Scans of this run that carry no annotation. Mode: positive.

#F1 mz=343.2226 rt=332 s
# vs [over 50%]
343.2219
# s [20 to 50%]
163.0778
# m [5 to 20%]
105.0352,106.0880,97.1027,263.2414,299.2032,83.0870,245.2305,95.0872,81.0713
# w [up to 5%]
121.1030,109.1028,111.1186,88.0773,89.0613,123.1184,161.1348,147.1189,240.2357,135.1182,137.1339

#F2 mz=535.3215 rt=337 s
# vs [over 50%]
535.3236
# w [up to 5%]
89.0611,177.1140,399.6665,467.8404,328.9196,133.0874,149.0463,98.0774,135.9444

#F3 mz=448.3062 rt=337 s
# vs [over 50%]
201.1273,375.2163,319.1537
# s [20 to 50%]
145.0647,301.1430,376.2199,273.1480
# m [5 to 20%]
257.1894,202.1307,320.1570,283.1323,329.2100,357.2055,146.0681,203.1443
# w [up to 5%]
258.1931,302.1465,145.0879,274.1512,173.0984,255.1407,319.1186

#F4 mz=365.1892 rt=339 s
# vs [over 50%]
301.1457,319.1563
# s [20 to 50%]
281.1198,299.1302,302.1487,320.1601
# m [5 to 20%]
279.1039,321.1635,303.1464,95.0860,337.1729,109.1027,189.0084,303.2366,173.0131,319.2292,300.1379,177.0076,324.1670,297.1181,174.9924,283.1393

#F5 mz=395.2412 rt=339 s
# vs [over 50%]
395.2390,89.0602
# s [20 to 50%]
349.2344,195.1256,133.0859
# m [5 to 20%]
350.2448,377.3322,95.0870,85.1026,303.2337,337.1874,196.1292,349.2720,109.1026,335.3001,177.1149,83.0866
# w [up to 5%]
81.0711,355.1919,206.1202,123.1179,379.3224

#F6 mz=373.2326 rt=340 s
# vs [over 50%]
327.2267,90.9771
# s [20 to 50%]
328.2297,373.2321
# m [5 to 20%]
329.2441
# w [up to 5%]
201.1268,95.0851,81.0696

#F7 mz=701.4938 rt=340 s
# vs [over 50%]
373.2321,327.2267
# s [20 to 50%]
90.9771,374.2355,328.2298
# w [up to 5%]
351.2505,375.2377

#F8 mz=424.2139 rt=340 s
# vs [over 50%]
337.1819,355.1925
# s [20 to 50%]
335.1663,338.1849,356.1960
# m [5 to 20%]
336.1772,353.1765,333.1512
# w [up to 5%]
378.2091,337.1248,339.1909,149.0253,89.0613,243.0713,189.0080,355.1308

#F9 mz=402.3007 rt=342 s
# vs [over 50%]
273.1482,133.0648,329.2109
# s [20 to 50%]
189.1273,274.1516,141.0909
# m [5 to 20%]
330.2141,134.0683,245.1900
# w [up to 5%]
129.0200,255.1375,190.1306,105.0715,185.0836,171.1401,157.0153,142.0960

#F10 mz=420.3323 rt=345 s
# vs [over 50%]
171.1379
# m [5 to 20%]
172.1414,149.0236,357.2080,195.1256,89.0610,133.0878,375.2563,127.1132
# w [up to 5%]
335.1715,156.1400,85.1022,315.1652,333.1781,337.1853,87.0449,375.2170

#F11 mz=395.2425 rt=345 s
# vs [over 50%]
395.2409
# s [20 to 50%]
349.2356
# m [5 to 20%]
109.1025,337.1851,303.2333,89.0609,95.0867,350.2423,355.1953,81.0711,85.0769
# w [up to 5%]
133.0868,97.1024,307.1398,309.1546,174.9924,173.0134,83.0864,123.1180,327.1647,195.1246,231.1785

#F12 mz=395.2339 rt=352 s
# vs [over 50%]
349.2413,331.1783,349.1947,189.0057,173.0132,174.9924
# s [20 to 50%]
350.2445,379.2693,229.1617,177.0074,330.1839,313.1716,116.9731
# m [5 to 20%]
351.1880,158.9969,187.0284,109.1024,333.1761,303.2329,203.0229,350.2005,95.0868

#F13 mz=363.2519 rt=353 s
# vs [over 50%]
149.0233
# m [5 to 20%]
150.0285,89.0612
# w [up to 5%]
109.1023,95.0867,151.0987,345.3205,319.2278,167.0357,98.9855,121.1024,257.9231,123.1184,85.0771,91.9247,263.0339,81.0714

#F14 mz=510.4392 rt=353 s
# vs [over 50%]
89.0602,133.0860
# m [5 to 20%]
283.1750,177.1148,85.1027,493.4180,128.0835,85.0773,97.1022
# w [up to 5%]
239.1511,95.0867,126.1039,110.0731,494.4220,83.0866,450.0718,90.0642,87.0931,134.0910,253.8874,78.0852

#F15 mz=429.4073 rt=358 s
# vs [over 50%]
338.3412
# s [20 to 50%]
339.3458,321.3207
# m [5 to 20%]
97.1024,83.0869,160.9507,95.0869,303.3097,322.3233,135.1181,226.8209,93.0715,79.0582
# w [up to 5%]
145.1127,167.0969,88.0419

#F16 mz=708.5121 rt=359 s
# vs [over 50%]
495.2655,551.3286
# s [20 to 50%]
439.2039,496.2688,607.3914,663.4517,383.1401,552.3328,664.4590,608.3910,440.2065
# m [5 to 20%]
327.0770,384.1499,665.4751
# w [up to 5%]
497.2803,117.0924

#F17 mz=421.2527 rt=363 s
# vs [over 50%]
357.2082
# s [20 to 50%]
375.2182,358.2110,359.2161,335.1661,189.0056,355.1931,337.1821
# m [5 to 20%]
339.1966,377.2198,376.2291,174.9898,149.0253,173.0135,338.1910,177.0080,356.1989
# w [up to 5%]
341.2027,158.9969,109.1024,116.9729,89.0610

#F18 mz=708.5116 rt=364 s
# vs [over 50%]
495.2654,439.2031
# s [20 to 50%]
551.3280,607.3906,663.4529,496.2687,608.3937,664.4561,383.1402,552.3315
# m [5 to 20%]
440.2064,327.0776,384.1439,497.2717
# w [up to 5%]
609.3967,665.4604,553.3349,328.0802,441.2097

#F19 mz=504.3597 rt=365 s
# vs [over 50%]
347.1767
# s [20 to 50%]
291.1140,403.2396,235.0524,459.3020,348.1808
# m [5 to 20%]
404.2497,292.1216,460.3138,504.3659
# w [up to 5%]
85.0770,112.0883,110.0729,502.2305,236.0610,321.8778,216.2656,134.9750,341.8036,81.9996

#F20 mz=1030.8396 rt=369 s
# vs [over 50%]
131.1084
# s [20 to 50%]
89.0611,145.1244,447.3549,203.1662
# m [5 to 20%]
149.1187,221.1776,293.2359,129.0923,109.1023,275.2257,143.1078,945.8802,95.0865,438.9759,533.9211,217.1813,486.7015,847.5687,130.9267,639.2565,145.1132

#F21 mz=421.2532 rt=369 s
# vs [over 50%]
357.2082
# s [20 to 50%]
375.2176,359.2158,377.2259,358.2186,335.1727,355.1998,339.2032
# m [5 to 20%]
337.1884,195.1250,356.2013,376.2269,81.0712,177.0070,89.0609,377.2703,314.7432,189.0072,174.9917,85.1025
# w [up to 5%]
163.0893

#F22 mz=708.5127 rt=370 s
# vs [over 50%]
495.2643,439.2031,551.3281,607.3906
# s [20 to 50%]
663.4539,496.2688,608.3955,383.1401,664.4589,552.3325,440.2056
# m [5 to 20%]
384.1472,327.0826
# w [up to 5%]
665.4641,587.3252,458.9034,522.5921,89.0610,433.0326,323.6606,418.8765,161.2010

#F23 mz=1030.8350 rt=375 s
# vs [over 50%]
131.1084
# s [20 to 50%]
145.1224,149.1176,203.1672
# m [5 to 20%]
89.0610,275.2260,129.0925,75.0453,447.3513,221.1779,109.1024,143.1078,293.2360
# w [up to 5%]
405.7779,944.9403,113.0972,132.1113,120.0099,511.2006,538.3185,333.0632,168.0551

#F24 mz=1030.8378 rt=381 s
# vs [over 50%]
131.1066
# s [20 to 50%]
203.1644,149.1175,145.1242,129.0928
# m [5 to 20%]
221.1777,89.0609,109.1024,87.0453,275.2253,163.1342,447.3530,878.0547,479.2833
# w [up to 5%]
143.1078,293.2354,115.1126,113.0977,217.1816,132.1121

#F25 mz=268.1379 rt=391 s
# vs [over 50%]
98.9846,195.1257
# s [20 to 50%]
89.0611,268.1350,227.1072,186.0801,110.0727
# m [5 to 20%]
95.0866,133.0871,185.0026,188.0952,229.1211,228.1284,147.0677,223.1198,81.0459,161.0832,187.0996,81.0709,226.1125,157.0071,149.0833

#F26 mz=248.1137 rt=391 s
# vs [over 50%]
161.0820,179.0926,137.0822
# s [20 to 50%]
124.0872,220.1227
# m [5 to 20%]
202.1116,207.0905,110.0728,95.0619,162.0885,165.1158,112.0883,207.1261,165.0784,111.0927,136.0881
# w [up to 5%]
138.1039,148.0885,163.0992,166.0988,206.1060,205.1237

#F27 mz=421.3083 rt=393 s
# vs [over 50%]
421.3095
# m [5 to 20%]
365.2469,366.2514,309.1839
# w [up to 5%]
89.0607,85.0773,310.1918,95.0866,195.1258

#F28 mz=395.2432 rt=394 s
# vs [over 50%]
395.2416
# s [20 to 50%]
349.2424
# m [5 to 20%]
349.2008,95.0871,85.0771,331.1818,185.0123,257.8666,318.7920,303.2350,350.2457,81.0711,256.7822,98.0490

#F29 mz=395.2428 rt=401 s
# vs [over 50%]
395.2408,349.2406
# m [5 to 20%]
349.1960,85.0772,303.2335,331.1833,85.0657,95.0870,361.3611,112.1274,81.0711

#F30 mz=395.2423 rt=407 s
# vs [over 50%]
395.2413
# s [20 to 50%]
349.2420
# m [5 to 20%]
303.2316,112.0886
# w [up to 5%]
110.0725,189.0087,355.0605,105.0067,95.0869,85.1016

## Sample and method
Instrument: Q Exactive
Run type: blank
Dataset: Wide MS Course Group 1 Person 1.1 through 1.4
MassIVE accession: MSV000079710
